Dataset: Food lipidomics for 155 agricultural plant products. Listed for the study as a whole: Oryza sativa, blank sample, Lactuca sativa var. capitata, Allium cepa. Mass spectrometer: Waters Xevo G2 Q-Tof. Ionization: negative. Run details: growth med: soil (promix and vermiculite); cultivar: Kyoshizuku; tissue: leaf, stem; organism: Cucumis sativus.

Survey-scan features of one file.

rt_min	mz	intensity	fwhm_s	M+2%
0.16	163.851	2.0e2	2	-
0.16	197.810	7.9e2	4	-
0.16	207.836	2.2e2	1	-
0.17	313.960	3.0e2	1	-
0.17	257.825	4.2e2	2	-
0.17	148.054	2.2e2	4	-
0.18	143.867	4.2e2	2	-
0.18	107.025	2.1e2	3	-
0.19	257.819	4.2e2	3	-
0.19	178.978	2.6e2	2	-
0.19	123.059	2.6e2	1	-
0.19	195.811	5.7e2	4	-
0.19	100.934	3.0e2	2	-
0.19	206.975	3.0e2	3	-
0.19	243.902	2.9e2	1	-
0.19	189.860	2.3e2	2	-
0.19	199.807	4.8e2	4	-
0.19	220.844	2.8e2	3	-
0.20	130.045	4.8e2	1	-
0.20	214.883	3.9e2	2	-
0.20	162.839	3.2e2	2	-
0.21	261.895	2.9e2	2	-
0.21	305.939	2.3e2	3	-
0.21	144.882	3.0e2	4	-
0.21	210.953	4.6e2	2	-
0.21	160.844	3.5e2	3	-
0.22	106.042	5.5e2	1	-
0.22	180.929	1.9e2	2	-
0.23	100.937	2.9e2	2	-
0.23	179.037	4.2e2	7	-
0.24	755.200	6.1e2	5	-
0.24	725.380	3.4e2	7	-
0.26	499.109	7.2e2	5	-
0.26	547.220	6.7e2	5	-
0.26	607.239	4.5e2	7	-
0.26	124.050	2.0e2	6	-
0.29	100.934	5.5e2	9	-
0.31	806.404	6.5e2	9	-
0.31	913.457	2.8e2	8	-
0.35	721.382	3.6e2	8	-
0.35	146.031	2.2e2	9	-
0.37	751.393	3.8e2	8	-
0.37	121.041	2.2e2	8	-
0.38	807.398	2.5e2	6	-
0.38	134.040	2.2e2	3	-
0.39	210.952	6.3e2	3	-
0.39	257.820	1.9e2	3	-
0.40	132.871	5.2e2	4	-
0.40	195.911	2.1e2	2	-
0.41	182.923	6.1e2	2	-
0.41	184.920	2.6e2	2	-
0.41	106.041	2.6e2	2	-
0.41	206.977	5.8e2	2	-
0.41	136.865	3.2e2	3	-
0.41	134.991	2.2e2	2	-
0.41	144.882	3.6e2	3	-
0.41	299.005	2.5e2	2	-
0.42	107.024	6.1e2	1	-
0.42	146.939	5.6e2	2	-
0.42	102.950	3.0e2	3	-
0.43	189.862	3.1e2	3	-
0.44	178.977	5.0e2	3	-
0.44	187.863	4.0e2	4	-
0.44	141.869	2.9e2	4	-
0.44	210.947	6.2e2	2	-
0.44	784.372	2.1e2	1	-
0.44	206.973	3.4e2	4	-
0.45	132.866	3.4e2	1	-
0.45	320.721	2.5e2	3	-
0.45	142.882	2.0e2	2	-
0.45	305.937	2.2e2	2	-
0.46	219.846	7.3e2	2	-
0.46	160.845	2.5e2	3	-
0.46	162.839	4.4e2	3	-
0.46	168.891	3.8e2	2	-
0.47	322.716	2.9e2	7	-
0.47	125.873	2.0e2	7	-
0.47	669.458	1.9e2	2	-
0.47	341.052	3.0e2	2	-
0.48	121.042	3.0e2	2	-
0.49	146.968	3.5e2	2	-
0.49	199.806	3.1e2	4	-
0.49	141.868	2.4e2	2	-
0.50	160.844	3.5e2	4	-
0.50	320.717	3.0e2	4	-
0.50	184.953	2.2e2	2	-
0.50	257.824	4.4e2	2	-
0.50	339.917	3.6e2	2	-
0.51	303.945	2.7e2	2	-
0.51	189.856	2.9e2	2	-
0.51	259.820	2.0e2	2	-
0.52	693.433	3.7e2	2	-
0.52	305.937	2.4e2	2	-
0.52	180.842	5.4e2	3	-
0.52	125.876	2.4e2	3	-
0.53	127.870	2.6e2	2	-
0.54	320.722	3.3e2	2	-
0.55	134.038	2.4e2	2	-
0.55	109.043	5.2e2	4	-
0.55	210.950	4.9e2	4	-
